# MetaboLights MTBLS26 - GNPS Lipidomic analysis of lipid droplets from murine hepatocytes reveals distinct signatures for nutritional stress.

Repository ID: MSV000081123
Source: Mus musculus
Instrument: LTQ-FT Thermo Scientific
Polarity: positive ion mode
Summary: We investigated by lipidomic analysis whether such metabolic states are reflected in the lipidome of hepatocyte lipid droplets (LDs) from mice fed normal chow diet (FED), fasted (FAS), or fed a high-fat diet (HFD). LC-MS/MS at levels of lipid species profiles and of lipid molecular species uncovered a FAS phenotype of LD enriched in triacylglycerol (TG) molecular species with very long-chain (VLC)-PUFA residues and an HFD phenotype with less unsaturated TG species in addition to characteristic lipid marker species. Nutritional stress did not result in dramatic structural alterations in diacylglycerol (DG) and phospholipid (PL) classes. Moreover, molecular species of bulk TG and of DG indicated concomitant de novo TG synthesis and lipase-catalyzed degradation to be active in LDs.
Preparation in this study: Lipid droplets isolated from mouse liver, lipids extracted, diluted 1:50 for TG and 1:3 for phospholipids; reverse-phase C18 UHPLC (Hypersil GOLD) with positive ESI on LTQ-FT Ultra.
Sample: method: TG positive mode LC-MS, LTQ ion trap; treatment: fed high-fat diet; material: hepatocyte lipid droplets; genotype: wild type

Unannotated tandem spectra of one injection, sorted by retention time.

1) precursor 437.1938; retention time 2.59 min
Very strong (>70%): [303.1729	419.1689]
Medium (10-30%): [390.8937	368.9904	402.4238	310.9515	391.8925]
Weak (<10%): [377.2784	287.1826	392.8608	304.2187	379.4157	229.1353	249.0407]

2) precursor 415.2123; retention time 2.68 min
Very strong (>70%): [118.9735]
Strong (30-70%): [326.9100]
Medium (10-30%): [397.1727	295.0810]
Weak (<10%): [133.0885	341.0797	127.0633]

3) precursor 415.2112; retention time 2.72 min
Very strong (>70%): [118.9996]
Strong (30-70%): [327.0097]
Medium (10-30%): [133.0754	295.0660]
Weak (<10%): [127.0028	341.0052	276.9171	357.0853	173.0580]

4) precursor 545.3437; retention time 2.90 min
Very strong (>70%): [527.2874	183.9927]
Medium (10-30%): [184.9906]

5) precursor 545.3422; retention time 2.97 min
Very strong (>70%): [527.2501]
Strong (30-70%): [183.9582]
Medium (10-30%): [185.0875]

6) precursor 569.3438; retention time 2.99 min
Very strong (>70%): [551.3079]
Strong (30-70%): [183.9883]
Medium (10-30%): [185.1282]

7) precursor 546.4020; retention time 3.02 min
Very strong (>70%): [529.1895]
Strong (30-70%): [528.2876]
Medium (10-30%): [183.9847]
Weak (<10%): [185.0977]

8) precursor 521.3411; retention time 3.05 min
Very strong (>70%): [503.2512]
Strong (30-70%): [183.9640]
Medium (10-30%): [185.0727]

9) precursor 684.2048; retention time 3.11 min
Very strong (>70%): [429.0141]
Medium (10-30%): [341.0793	355.0032]

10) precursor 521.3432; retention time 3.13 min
Very strong (>70%): [503.2794]
Strong (30-70%): [183.9776]
Medium (10-30%): [185.0690]

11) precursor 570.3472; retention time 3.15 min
Very strong (>70%): [552.3195]
Strong (30-70%): [183.9812]
Medium (10-30%): [553.2213	185.0748]
Weak (<10%): [186.0683]

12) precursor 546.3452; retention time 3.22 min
Very strong (>70%): [528.3105	529.2129]
Strong (30-70%): [183.9671]
Medium (10-30%): [184.9944]
Weak (<10%): [185.9562]

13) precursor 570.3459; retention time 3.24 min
Very strong (>70%): [552.3235]
Medium (10-30%): [184.0024	553.2387]
Weak (<10%): [184.9495	186.0883]

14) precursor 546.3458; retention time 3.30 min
Very strong (>70%): [528.3484	529.2541]
Medium (10-30%): [183.9567]
Weak (<10%): [185.0890	186.1128]

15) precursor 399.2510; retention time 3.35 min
Very strong (>70%): [299.0447]
Medium (10-30%): [198.9966	296.2421]

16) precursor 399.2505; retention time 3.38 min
Very strong (>70%): [299.0477]
Medium (10-30%): [198.9712	296.2592]

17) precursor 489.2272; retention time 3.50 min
Very strong (>70%): [383.0752	293.0646]
Strong (30-70%): [369.0401	118.9993	229.0732	401.0848	471.1035	472.1696]
Medium (10-30%): [209.1750	246.9743	207.1489	265.0283	262.9377	231.1010]

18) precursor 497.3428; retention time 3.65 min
Very strong (>70%): [479.2943]
Strong (30-70%): [183.9528]
Medium (10-30%): [184.9651]

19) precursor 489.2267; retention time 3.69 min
Very strong (>70%): [383.0682	293.0185	369.0932]
Strong (30-70%): [229.0146	118.9594	472.2246	209.1417	247.0685]
Medium (10-30%): [400.9796	265.0942	471.1203	207.1163]
Weak (<10%): [157.0140	137.0922]

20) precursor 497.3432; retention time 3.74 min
Very strong (>70%): [479.3079]
Strong (30-70%): [183.9906]
Medium (10-30%): [184.9841]

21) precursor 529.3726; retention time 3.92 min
Very strong (>70%): [403.1227]
Strong (30-70%): [291.1387	335.0953]
Medium (10-30%): [133.0775	177.0883	209.0887	485.2629	511.1823	441.1638	315.1922]
Weak (<10%): [407.2371	247.2758	221.1141	279.0949]

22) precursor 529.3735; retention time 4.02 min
Very strong (>70%): [403.1411]
Strong (30-70%): [335.1283	291.2718]
Medium (10-30%): [132.9947	177.0012	315.1718	247.1727	441.2599]
Weak (<10%): [209.0751	485.2462	317.2442	279.1441	221.0394	165.0123]

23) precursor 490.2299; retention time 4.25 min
Very strong (>70%): [384.0523]
Strong (30-70%): [293.0990	370.1696	119.0447	383.2427]
Medium (10-30%): [402.0623	294.0445	210.1700	229.0745	230.1149	246.9409	265.0594	264.0474	120.0651]

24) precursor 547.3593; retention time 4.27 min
Very strong (>70%): [529.3602]
Strong (30-70%): [183.9741	530.2250]
Weak (<10%): [184.9686]

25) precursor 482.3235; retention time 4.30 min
Very strong (>70%): [464.1117	341.2645	465.1681]
Weak (<10%): [421.1436	422.7482]

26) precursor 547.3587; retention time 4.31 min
Very strong (>70%): [529.3220]
Strong (30-70%): [184.0001]
Medium (10-30%): [530.2995]
Weak (<10%): [185.0715]

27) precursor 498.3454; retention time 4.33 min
Very strong (>70%): [480.2845]
Medium (10-30%): [184.0205	185.0938]
Weak (<10%): [437.2502	186.1132	478.3634]

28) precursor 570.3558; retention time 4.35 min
Very strong (>70%): [553.2258	552.3472]
Medium (10-30%): [183.9926]
Weak (<10%): [371.1026	339.3695]

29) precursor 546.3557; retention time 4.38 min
Very strong (>70%): [528.3097]
Strong (30-70%): [183.9772]
Medium (10-30%): [529.2139]

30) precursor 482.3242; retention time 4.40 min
Very strong (>70%): [464.1384	341.2723	465.1413]
Weak (<10%): [421.2678]

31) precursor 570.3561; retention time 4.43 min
Very strong (>70%): [553.2649	552.3284]
Medium (10-30%): [183.9803	371.1666]
Weak (<10%): [339.2498	340.2922]

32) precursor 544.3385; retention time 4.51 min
Very strong (>70%): [485.1904]
Strong (30-70%): [526.3240]
Medium (10-30%): [184.0672]
Weak (<10%): [499.1544]

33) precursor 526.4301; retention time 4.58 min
Very strong (>70%): [509.1628]
Strong (30-70%): [465.1882]
Medium (10-30%): [508.1462]
Weak (<10%): [327.0846]

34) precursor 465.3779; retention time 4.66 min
Very strong (>70%): [283.0898]
Strong (30-70%): [133.0946]
Medium (10-30%): [177.0411	271.1226	447.3525	315.1431	265.0918]
Weak (<10%): [421.1778	227.1854	221.1025	195.0475]

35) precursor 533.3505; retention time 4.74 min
Very strong (>70%): [516.1313]
Medium (10-30%): [515.0227	492.0878	309.1631]
Weak (<10%): [307.1888	398.0856	320.0917	483.5117	132.8649	234.8703	444.5073	405.0405	501.0472	278.1439]

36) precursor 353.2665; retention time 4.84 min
Very strong (>70%): [335.1275]
Strong (30-70%): [336.2329]
Medium (10-30%): [216.9475	287.3225	325.3086]
Weak (<10%): [311.1312	265.1415	109.0941	81.0420	199.1363	111.1393]

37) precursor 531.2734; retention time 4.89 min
Very strong (>70%): [411.1266	235.1483]
Strong (30-70%): [307.1489	132.9960	397.2935]
Medium (10-30%): [243.0365	513.2067	486.2228	279.2285	151.0608]
Weak (<10%): [484.9535	488.3477	317.7682	463.1873]

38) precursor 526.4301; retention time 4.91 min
Very strong (>70%): [508.2471	509.2863]
Medium (10-30%): [184.0089]
Weak (<10%): [465.3448	186.1560	506.4616]

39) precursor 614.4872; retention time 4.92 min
Very strong (>70%): [597.1574]
Medium (10-30%): [546.3181	597.7081	415.1872]
Weak (<10%): [359.0725	358.0804]

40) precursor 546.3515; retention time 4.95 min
Very strong (>70%): [487.2321]
Medium (10-30%): [529.2067	528.3123]
Weak (<10%): [184.0593]

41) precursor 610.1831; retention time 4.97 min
Very strong (>70%): [355.0816	425.2832]
Strong (30-70%): [592.2475]
Weak (<10%): [267.0824	184.0391	221.0499	281.1111	341.2440]

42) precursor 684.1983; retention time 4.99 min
Very strong (>70%): [429.0045]
Strong (30-70%): [341.0248	355.0396]
Medium (10-30%): [666.5331]
Weak (<10%): [266.9148	665.5906	543.5265	667.2978	638.3896]

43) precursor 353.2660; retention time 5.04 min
Very strong (>70%): [335.1794]
Medium (10-30%): [336.2251	217.0155]
Weak (<10%): [293.1371	311.9449	163.1426	241.2592	311.1010	123.1336	309.8587	297.1316	177.1367]

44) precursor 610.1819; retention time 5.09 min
Very strong (>70%): [355.0801]
Strong (30-70%): [425.2676]
Medium (10-30%): [592.1801]
Weak (<10%): [591.3975	184.0424	281.1403]

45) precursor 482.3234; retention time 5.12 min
Very strong (>70%): [464.1072]
Strong (30-70%): [341.2835]
Medium (10-30%): [465.2713]

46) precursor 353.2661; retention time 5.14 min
Very strong (>70%): [335.2496]
Strong (30-70%): [312.1541	297.1996]
Medium (10-30%): [335.9307	285.0079]
Weak (<10%): [328.0422	264.9954	294.1330	221.2271	282.3103	344.2299	231.1361	222.1327	324.9446]

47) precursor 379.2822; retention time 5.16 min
Very strong (>70%): [361.2589]
Strong (30-70%): [194.9506	311.0312]
Medium (10-30%): [333.0913	323.1939	275.2101	196.1259	293.8807	208.9887	166.0428	364.3138	319.3611	363.2264	351.1434]

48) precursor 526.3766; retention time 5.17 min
Very strong (>70%): [508.3327]
Strong (30-70%): [465.2234	509.2457]
Medium (10-30%): [184.0604]
Weak (<10%): [185.0638	506.3756	186.0748	507.8084]

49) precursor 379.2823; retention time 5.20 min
Very strong (>70%): [361.2076]
Strong (30-70%): [335.9298	323.2436]
Medium (10-30%): [191.1422	293.9344	311.0472	301.2795	105.0508	209.1780	370.0426	370.8584	319.2314	191.8722	126.9632]

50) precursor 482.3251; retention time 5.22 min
Very strong (>70%): [464.1208]
Strong (30-70%): [341.2146	465.1800]
Weak (<10%): [422.8657]

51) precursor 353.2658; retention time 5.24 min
Very strong (>70%): [335.1983]
Strong (30-70%): [336.3154]
Medium (10-30%): [311.9947	287.1326	286.0762	253.2639]
Weak (<10%): [205.1006	309.1786	176.9551	249.0535	300.9639	232.7807	293.2180	172.9587]

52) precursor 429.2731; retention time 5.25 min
Very strong (>70%): [340.9534]
Strong (30-70%): [172.9429]
Medium (10-30%): [371.1712]
Weak (<10%): [114.8711	155.9304	358.6854	309.3382	132.0122	310.3811]

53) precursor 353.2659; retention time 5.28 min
Very strong (>70%): [335.2290]
Strong (30-70%): [336.2393	312.0341]
Medium (10-30%): [287.3170	216.9637	311.1845	325.3612]
Weak (<10%): [177.0878	326.2287	295.0848	310.2193	95.0516	251.2229	240.1246]

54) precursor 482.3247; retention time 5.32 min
Very strong (>70%): [465.2025	464.1756]
Strong (30-70%): [341.3695]
Weak (<10%): [436.1042	446.3164	201.9310]

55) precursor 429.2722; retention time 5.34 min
Very strong (>70%): [172.9669	340.9712]
Medium (10-30%): [371.1583	132.0012	156.0049]
Weak (<10%): [114.9688	358.6997	309.3530]

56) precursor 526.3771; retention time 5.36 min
Very strong (>70%): [508.3597]
Medium (10-30%): [509.2821	184.0151]
Weak (<10%): [185.1051	186.1113	506.4292]

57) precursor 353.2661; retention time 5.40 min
Very strong (>70%): [335.0524]
Strong (30-70%): [336.2867	295.1058]
Medium (10-30%): [317.1864	285.0269	297.3177	293.0456	184.1031]
Weak (<10%): [325.0511	282.2632	177.0883	311.0405	80.9587	286.0531]

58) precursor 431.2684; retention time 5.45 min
Very strong (>70%): [174.9197]
Strong (30-70%): [311.2536	373.1589	343.0820]
Medium (10-30%): [312.2454	116.9167	157.9681]
Weak (<10%): [341.0038	133.9418	173.0432	174.0351	324.3864	342.0812]

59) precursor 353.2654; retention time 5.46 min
Very strong (>70%): [312.0951	334.9897]
Strong (30-70%): [336.3418	303.2754	295.1748	226.8230	297.1952]
Medium (10-30%): [307.3591	324.9124	309.0901	108.9437	255.9570	203.2337	177.1380]

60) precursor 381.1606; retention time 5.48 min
Very strong (>70%): [363.3022]
Strong (30-70%): [323.1475]
Medium (10-30%): [335.2175	168.0087	321.0810	115.0525	339.1845]
Weak (<10%): [281.0409	352.9644	325.3097	371.9597	277.2173	295.9497]

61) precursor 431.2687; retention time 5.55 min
Very strong (>70%): [174.9258]
Strong (30-70%): [311.1914	343.0275]
Medium (10-30%): [373.1771	116.8664	312.3007	157.9982]
Weak (<10%): [133.9408	413.2094	324.2121	172.9941]

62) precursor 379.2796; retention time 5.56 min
Very strong (>70%): [361.2024]
Strong (30-70%): [329.2918	310.8302	335.2455]
Medium (10-30%): [332.8965	267.2134	362.2649	226.9273	294.8980	297.9108	358.9090	165.0452]
Weak (<10%): [253.1485	166.0393]

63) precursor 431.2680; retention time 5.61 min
Very strong (>70%): [174.9355]
Strong (30-70%): [342.9407	311.2147]
Medium (10-30%): [373.2434	116.8585	312.2292	157.8733]
Weak (<10%): [341.9325	324.3357	133.9716	413.3710	173.0398	325.3130	173.9905]

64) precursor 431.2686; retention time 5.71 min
Very strong (>70%): [174.9263]
Strong (30-70%): [342.9316]
Medium (10-30%): [373.2899	311.2328	116.9618	157.9960]
Weak (<10%): [174.0406	133.9895	172.9826	341.8889	341.0719]

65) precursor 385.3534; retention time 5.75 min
Very strong (>70%): [367.1683]
Strong (30-70%): [327.3022	324.3716]
Medium (10-30%): [215.0334	341.0326	301.1708	255.8226	329.2213]
Weak (<10%): [299.1221	300.0942	295.1310	247.2658	349.0448	201.1438]

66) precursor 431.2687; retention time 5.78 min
Very strong (>70%): [174.9126]
Medium (10-30%): [373.2635	343.0506	311.3529	116.9314]
Weak (<10%): [157.8942	133.9793	312.3300	173.0572]

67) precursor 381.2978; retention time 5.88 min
Very strong (>70%): [363.0908	321.3163]
Medium (10-30%): [322.3959	312.9604	331.3540]
Weak (<10%): [196.8689	255.3196	211.0415	134.9430	345.2297	290.6838	235.8692	335.0414	187.1405]

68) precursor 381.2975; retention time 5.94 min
Very strong (>70%): [321.2717	363.2340]
Medium (10-30%): [335.0981	340.1801	322.1762	296.0929	315.2778	363.8825	255.2216	219.0566	283.0457]
Weak (<10%): [237.1366	338.3146	312.7756]

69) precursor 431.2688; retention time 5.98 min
Very strong (>70%): [342.9267	174.9182]
Strong (30-70%): [311.3189	373.2217]
Medium (10-30%): [413.2860	341.0166	157.9596	117.0108]
Weak (<10%): [342.0799	301.3061	173.9928	359.8466	134.0469]

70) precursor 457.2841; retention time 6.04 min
Very strong (>70%): [399.0795	401.1413]
Strong (30-70%): [172.9502]
Medium (10-30%): [341.1077]
Weak (<10%): [131.9720	114.9264	155.9588]

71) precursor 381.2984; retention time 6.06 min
Very strong (>70%): [321.2928	363.2180]
Strong (30-70%): [315.3412]
Medium (10-30%): [322.3149	297.1673	364.1032	299.2871]
Weak (<10%): [334.9055	293.0932	312.9193	179.0517	245.2301	370.7619	371.6779]

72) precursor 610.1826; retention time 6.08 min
Very strong (>70%): [354.9473]
Medium (10-30%): [281.0103	370.9640]
Weak (<10%): [592.2548	592.9495	266.9506	221.0717	283.3110	593.5718]

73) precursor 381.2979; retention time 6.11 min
Very strong (>70%): [363.2214]
Strong (30-70%): [321.3053	331.3151]
Weak (<10%): [237.1991	312.9942	231.1945	122.9894	339.2726	322.2226	364.3592	328.3295	227.2289	339.8644	296.1335]

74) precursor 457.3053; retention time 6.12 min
Very strong (>70%): [401.1656]
Strong (30-70%): [172.9149	399.1156]
Medium (10-30%): [341.0760]
Weak (<10%): [114.8658	131.9935	155.8684	439.2567]

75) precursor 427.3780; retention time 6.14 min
Very strong (>70%): [268.9362	315.2723	179.0262]
Strong (30-70%): [287.0888	246.9355	408.9802	128.9638]
Medium (10-30%): [324.1939	329.0574	311.0975	110.9632	367.3055	261.0402	386.2009]

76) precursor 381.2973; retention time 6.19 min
Very strong (>70%): [363.0973]
Medium (10-30%): [321.2312	312.9137	364.2631	363.6630	122.9705	344.1042	323.1802	325.3774	237.1896	149.1935]
Weak (<10%): [334.9944	175.1329	339.2283]

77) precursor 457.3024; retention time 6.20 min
Very strong (>70%): [401.1686	172.9362]
Strong (30-70%): [399.1258]
Medium (10-30%): [114.9270	155.9717	131.9817]
Weak (<10%): [341.2148]

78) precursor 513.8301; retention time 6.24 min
Very strong (>70%): [495.3440	496.1635]
Medium (10-30%): [439.3431	445.5391	467.2620	453.2867	184.0026	504.2749	229.7769]
Weak (<10%): [469.9474	315.2166	450.4118	418.2132	320.7704]

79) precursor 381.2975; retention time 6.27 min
Very strong (>70%): [363.2725]
Medium (10-30%): [345.1546	312.7677	245.0148	151.1760	331.3095	339.1769	334.8163	325.2785	321.0923	333.3239	323.1365	196.9619]
Weak (<10%): [176.9612]

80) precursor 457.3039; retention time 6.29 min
Very strong (>70%): [172.9354]
Strong (30-70%): [401.1600	399.1624]
Medium (10-30%): [114.8679	155.9827	131.9815]
Weak (<10%): [341.3047]

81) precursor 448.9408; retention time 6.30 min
Very strong (>70%): [236.0366]
Strong (30-70%): [431.3027]
Medium (10-30%): [432.2004	430.2541]
Weak (<10%): [402.9520	381.0830	419.2795]

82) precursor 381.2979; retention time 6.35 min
Very strong (>70%): [363.3534]
Medium (10-30%): [313.0323	265.1949	223.2660	367.4059	280.1827	166.8566	337.0209]
Weak (<10%): [338.1353	295.9102	323.1349	320.9541	307.2330	187.1329]

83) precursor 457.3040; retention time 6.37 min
Very strong (>70%): [172.9276]
Strong (30-70%): [399.1652]
Medium (10-30%): [401.2404	114.8434	155.9310	131.9940]
Weak (<10%): [439.1666]

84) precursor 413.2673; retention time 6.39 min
Very strong (>70%): [301.0268]
Medium (10-30%): [395.2779	344.9346]
Weak (<10%): [189.0909	366.8472]

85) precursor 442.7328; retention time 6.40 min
Very strong (>70%): [172.9745]
Strong (30-70%): [424.2603	401.3058]
Medium (10-30%): [342.3154	385.2582	425.2048	323.1787]
Weak (<10%): [132.0032	370.1879	114.9045	397.2887	221.2210	434.6735]

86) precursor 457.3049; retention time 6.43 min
Very strong (>70%): [172.9517]
Strong (30-70%): [399.2023]
Medium (10-30%): [114.8826	131.9031	155.9480]
Weak (<10%): [401.3311	438.9507]

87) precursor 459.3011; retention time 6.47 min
Very strong (>70%): [174.9345]
Strong (30-70%): [401.3013]
Medium (10-30%): [116.9786	157.9618	134.0453]
Weak (<10%): [172.9847	441.0615	173.9811]

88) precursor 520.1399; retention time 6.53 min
Very strong (>70%): [474.1712]
Medium (10-30%): [282.0368	503.3847	501.9097]
Weak (<10%): [452.0959	501.3670	504.0714	281.0003]

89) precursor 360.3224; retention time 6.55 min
Very strong (>70%): [342.1982]
Strong (30-70%): [293.0128]
Medium (10-30%): [342.8354	304.3091	305.0863	274.8698	333.3156	268.1339	253.0570	341.6887	254.2232	328.2282]
Weak (<10%): [317.2268	247.9091]

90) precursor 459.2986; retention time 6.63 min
Very strong (>70%): [174.9277]
Strong (30-70%): [401.2288]
Medium (10-30%): [116.9735	133.9409	158.0386]
Weak (<10%): [329.3207	172.9794	173.8902	441.2474]

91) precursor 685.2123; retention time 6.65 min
Very strong (>70%): [429.9651]
Strong (30-70%): [429.1163	667.3039]
Medium (10-30%): [668.1644	340.9443	616.7837	342.0039]
Weak (<10%): [666.3041	428.0046	548.9209	280.8957	266.9105	597.1937	622.9984]
